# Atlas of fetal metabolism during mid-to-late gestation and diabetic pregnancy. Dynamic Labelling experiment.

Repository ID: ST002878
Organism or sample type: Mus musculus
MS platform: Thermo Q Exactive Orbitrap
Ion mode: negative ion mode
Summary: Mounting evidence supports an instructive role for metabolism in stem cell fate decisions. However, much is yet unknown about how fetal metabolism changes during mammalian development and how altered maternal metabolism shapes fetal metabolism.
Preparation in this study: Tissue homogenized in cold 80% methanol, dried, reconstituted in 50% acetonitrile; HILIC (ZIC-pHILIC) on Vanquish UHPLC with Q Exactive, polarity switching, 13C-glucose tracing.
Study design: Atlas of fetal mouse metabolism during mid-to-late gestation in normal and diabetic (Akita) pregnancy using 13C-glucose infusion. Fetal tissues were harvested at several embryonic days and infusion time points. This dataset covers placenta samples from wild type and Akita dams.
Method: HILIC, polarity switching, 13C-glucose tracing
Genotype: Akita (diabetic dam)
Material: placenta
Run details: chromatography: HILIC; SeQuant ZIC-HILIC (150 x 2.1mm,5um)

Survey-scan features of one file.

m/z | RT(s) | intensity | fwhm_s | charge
148.0499 | 244 | 3.3e4 | 55 | -
253.0490 | 244 | 2.7e4 | 20 | -
153.0290 | 244 | 1.6e4 | 39 | -
411.1255 | 244 | 1.3e4 | 29 | -
119.0237 | 244 | 1.2e4 | 42 | -
201.0870 | 244 | 1.1e4 | 23 | -
586.6992 | 244 | 1.1e4 | 26 | -
111.0550 | 244 | 9.9e3 | 29 | -
279.0381 | 247 | 4.9e4 | 20 | -
126.0182 | 247 | 4.8e4 | 20 | -
144.0288 | 247 | 4.4e4 | 23 | -
447.2080 | 247 | 2.1e4 | 36 | -
140.9848 | 247 | 1.9e4 | 26 | -
281.0350 | 247 | 1.6e4 | 13 | -
210.0431 | 247 | 1.1e4 | 20 | -
133.0393 | 247 | 1.1e4 | 23 | -
172.9857 | 251 | 1.9e5 | 23 | -
136.0268 | 251 | 3.2e4 | 20 | -
294.9241 | 251 | 3.0e4 | 20 | -
212.9785 | 251 | 2.3e4 | 16 | -
278.9504 | 251 | 2.3e4 | 13 | -
91.0386 | 251 | 1.9e4 | 13 | -
404.1297 | 251 | 1.7e4 | 17 | -
174.9837 | 251 | 1.6e4 | 16 | -
134.0218 | 251 | 1.5e4 | 13 | -
417.1783 | 251 | 1.2e4 | 16 | -
184.0605 | 251 | 1.1e4 | 20 | -
188.0916 | 251 | 9.9e3 | 26 | -
187.0711 | 254 | 1.2e5 | 30 | -
207.0763 | 254 | 8.6e4 | 16 | -
142.9906 | 254 | 8.0e4 | 13 | -
184.0004 | 254 | 5.6e4 | 20 | -
165.9898 | 254 | 5.4e4 | 26 | -
168.0262 | 254 | 4.8e4 | 23 | -
313.1372 | 254 | 4.6e4 | 13 | -
329.1108 | 254 | 3.8e4 | 13 | -
260.0170 | 254 | 3.4e4 | 16 | -
84.0441 | 254 | 2.6e4 | 23 | -
182.0115 | 254 | 1.8e4 | 13 | -
520.7281 | 254 | 1.4e4 | 30 | -
264.1595 | 254 | 1.1e4 | 33 | -
199.0057 | 254 | 1.1e4 | 23 | -
118.0032 | 254 | 1.1e4 | 46 | -
116.0339 | 257 | 2.1e5 | 23 | -
144.0440 | 257 | 1.3e5 | 20 | -
74.0233 | 257 | 1.2e5 | 29 | -
342.8240 | 257 | 1.0e5 | 49 | -
398.7903 | 257 | 5.8e4 | 42 | -
219.0974 | 257 | 3.5e4 | 29 | -
104.0339 | 257 | 3.4e4 | 20 | -
176.0704 | 257 | 3.2e4 | 26 | -
262.8770 | 257 | 2.5e4 | 58 | -
344.8219 | 257 | 2.2e4 | 55 | -
418.1819 | 257 | 1.7e4 | 36 | -
310.8983 | 257 | 1.6e4 | 13 | -
253.1185 | 257 | 1.5e4 | 16 | -
185.0555 | 257 | 1.5e4 | 20 | -
183.1013 | 257 | 1.5e4 | 49 | -
267.0978 | 257 | 1.4e4 | 39 | -
162.0547 | 257 | 1.3e4 | 19 | -
229.0707 | 257 | 1.2e4 | 42 | -
211.1328 | 257 | 1.1e4 | 36 | -
158.0808 | 260 | 6.3e4 | 38 | -
283.1630 | 260 | 5.8e4 | 16 | -
131.0829 | 260 | 5.7e4 | 35 | -
170.0781 | 260 | 5.3e4 | 20 | -
299.1369 | 260 | 5.3e4 | 16 | -
122.9743 | 260 | 5.2e4 | 66 | -
230.0423 | 260 | 4.5e4 | 20 | -
186.0524 | 260 | 3.6e4 | 19 | -
174.0156 | 260 | 3.5e4 | 16 | -
226.0821 | 260 | 3.1e4 | 19 | -
209.0686 | 260 | 2.8e4 | 16 | -
407.7907 | 260 | 2.7e4 | 36 | -
325.8454 | 260 | 2.5e4 | 45 | -
214.0682 | 260 | 2.1e4 | 16 | -
225.0539 | 260 | 2.0e4 | 26 | -
126.0546 | 260 | 1.3e4 | 39 | -
269.1022 | 260 | 1.2e4 | 46 | -
94.0284 | 260 | 1.1e4 | 46 | -
173.9561 | 260 | 1.1e4 | 26 | -
482.7336 | 260 | 9.8e3 | 16 | -
159.1011 | 260 | 9.7e3 | 39 | -
337.0431 | 264 | 1.7e5 | 29 | -
358.7980 | 264 | 8.5e4 | 36 | -
203.0661 | 264 | 5.4e4 | 29 | -
161.0440 | 264 | 4.8e4 | 26 | -
324.1651 | 264 | 4.2e4 | 16 | -
414.7643 | 264 | 3.9e4 | 29 | -
480.7358 | 264 | 3.2e4 | 39 | -
360.7960 | 264 | 2.5e4 | 33 | -
253.0375 | 264 | 2.5e4 | 16 | -
341.8190 | 264 | 2.3e4 | 36 | -
221.0656 | 264 | 2.3e4 | 16 | -
148.9511 | 264 | 2.1e4 | 65 | -
166.0473 | 264 | 2.1e4 | 23 | -
366.1027 | 264 | 1.7e4 | 26 | -
185.0207 | 264 | 1.6e4 | 16 | -
210.0913 | 264 | 1.3e4 | 16 | -
172.0966 | 264 | 1.3e4 | 13 | -
239.0585 | 264 | 1.3e4 | 42 | -
132.8664 | 264 | 1.3e4 | 42 | -
423.7644 | 264 | 1.3e4 | 19 | -
149.0593 | 264 | 1.2e4 | 49 | -
101.0230 | 267 | 1.8e5 | 29 | -
137.0342 | 267 | 5.0e4 | 95 | -
103.0134 | 267 | 4.5e4 | 19 | -
317.0930 | 267 | 2.8e4 | 16 | -
308.0769 | 267 | 2.4e4 | 13 | -
496.7092 | 267 | 2.1e4 | 23 | -
359.1233 | 267 | 1.9e4 | 29 | -
256.0929 | 267 | 1.4e4 | 13 | -
136.0389 | 267 | 1.3e4 | 52 | -
177.0768 | 267 | 1.1e4 | 39 | -
75.0073 | 270 | 2.1e5 | 19 | -
188.0346 | 270 | 5.0e4 | 25 | -
183.0261 | 270 | 3.3e4 | 22 | -
342.1214 | 270 | 3.2e4 | 13 | -
220.9822 | 270 | 3.0e4 | 28 | -
145.0503 | 270 | 3.0e4 | 45 | -
182.0558 | 270 | 2.6e4 | 22 | -
220.9433 | 270 | 2.4e4 | 13 | -
221.8894 | 270 | 1.9e4 | 32 | -
123.0049 | 270 | 1.7e4 | 16 | -
144.0553 | 270 | 1.4e4 | 49 | -
122.0314 | 270 | 1.3e4 | 52 | -
124.0390 | 270 | 1.2e4 | 45 | -
155.0447 | 273 | 1.4e5 | 25 | -
100.0390 | 273 | 1.1e5 | 19 | -
294.9923 | 273 | 7.3e4 | 15 | -
224.0892 | 273 | 5.1e4 | 28 | -
236.9174 | 273 | 4.5e4 | 22 | -
143.0335 | 273 | 4.1e4 | 72 | -
83.0124 | 273 | 4.1e4 | 53 | -
180.0322 | 273 | 3.8e4 | 25 | -
204.0090 | 273 | 3.5e4 | 13 | -
270.1008 | 273 | 2.7e4 | 16 | -
439.9749 | 273 | 2.3e4 | 24 | -
199.0364 | 273 | 2.0e4 | 15 | -
252.8914 | 273 | 1.8e4 | 19 | -
180.0990 | 273 | 1.8e4 | 16 | -
289.0545 | 276 | 1.8e5 | 24 | -
158.9686 | 276 | 1.3e5 | 27 | -
113.0342 | 276 | 1.1e5 | 21 | -
322.0590 | 276 | 7.9e4 | 12 | -
157.0240 | 276 | 5.5e4 | 15 | -
286.0898 | 276 | 3.8e4 | 27 | -
360.9947 | 276 | 3.5e4 | 21 | -
426.9656 | 276 | 3.0e4 | 21 | -
508.1429 | 276 | 2.7e4 | 15 | -
369.9947 | 276 | 2.6e4 | 15 | -
345.0205 | 276 | 2.3e4 | 15 | -
342.9840 | 276 | 2.3e4 | 18 | -
350.1079 | 276 | 2.2e4 | 22 | -
442.9397 | 276 | 2.0e4 | 15 | -
169.0857 | 276 | 1.9e4 | 55 | -
226.1074 | 276 | 1.9e4 | 85 | -
208.0966 | 276 | 1.5e4 | 61 | -
259.1290 | 279 | 1.6e5 | 43 | -
144.9740 | 279 | 1.5e5 | 36 | -
160.0964 | 279 | 1.2e5 | 27 | -
225.0981 | 279 | 1.0e5 | 12 | -
158.1172 | 279 | 8.7e4 | 27 | -
130.0914 | 279 | 8.2e4 | 28 | -
268.0696 | 279 | 8.2e4 | 21 | -
302.0637 | 279 | 7.0e4 | 24 | -
240.0633 | 279 | 5.1e4 | 27 | -
116.0737 | 279 | 5.1e4 | 15 | -
293.1134 | 279 | 4.9e4 | 34 | -
247.1651 | 279 | 3.8e4 | 15 | -
130.0929 | 279 | 3.5e4 | 32 | -
470.1872 | 279 | 3.4e4 | 15 | -
307.1040 | 279 | 3.2e4 | 15 | -
278.0014 | 279 | 3.0e4 | 27 | -
258.9256 | 279 | 2.8e4 | 24 | -
294.1780 | 279 | 2.5e4 | 56 | -
198.9990 | 279 | 2.4e4 | 82 | -
130.0940 | 279 | 1.9e4 | 19 | -
255.1090 | 279 | 1.8e4 | 29 | -
464.0193 | 279 | 1.8e4 | 12 | -
111.0437 | 279 | 1.8e4 | 108 | -
94.9823 | 279 | 1.5e4 | 57 | -
364.0639 | 282 | 1.2e5 | 18 | -
281.0880 | 282 | 8.8e4 | 18 | -
406.1328 | 282 | 8.7e4 | 18 | -
264.1080 | 282 | 7.6e4 | 21 | -
384.1511 | 282 | 6.8e4 | 15 | -
114.9789 | 282 | 4.7e4 | 30 | -
332.0392 | 282 | 4.4e4 | 18 | -
481.1422 | 282 | 4.2e4 | 12 | -
598.2205 | 282 | 3.9e4 | 15 | -
402.0195 | 282 | 3.8e4 | 18 | -
240.0455 | 282 | 3.6e4 | 23 | -
357.1243 | 282 | 3.1e4 | 20 | -
348.0898 | 282 | 2.9e4 | 21 | -
192.0323 | 282 | 2.8e4 | 38 | -
220.1179 | 282 | 2.6e4 | 21 | -
419.0623 | 282 | 2.1e4 | 21 | -
404.9842 | 282 | 2.1e4 | 15 | -
138.0658 | 282 | 1.9e4 | 18 | -
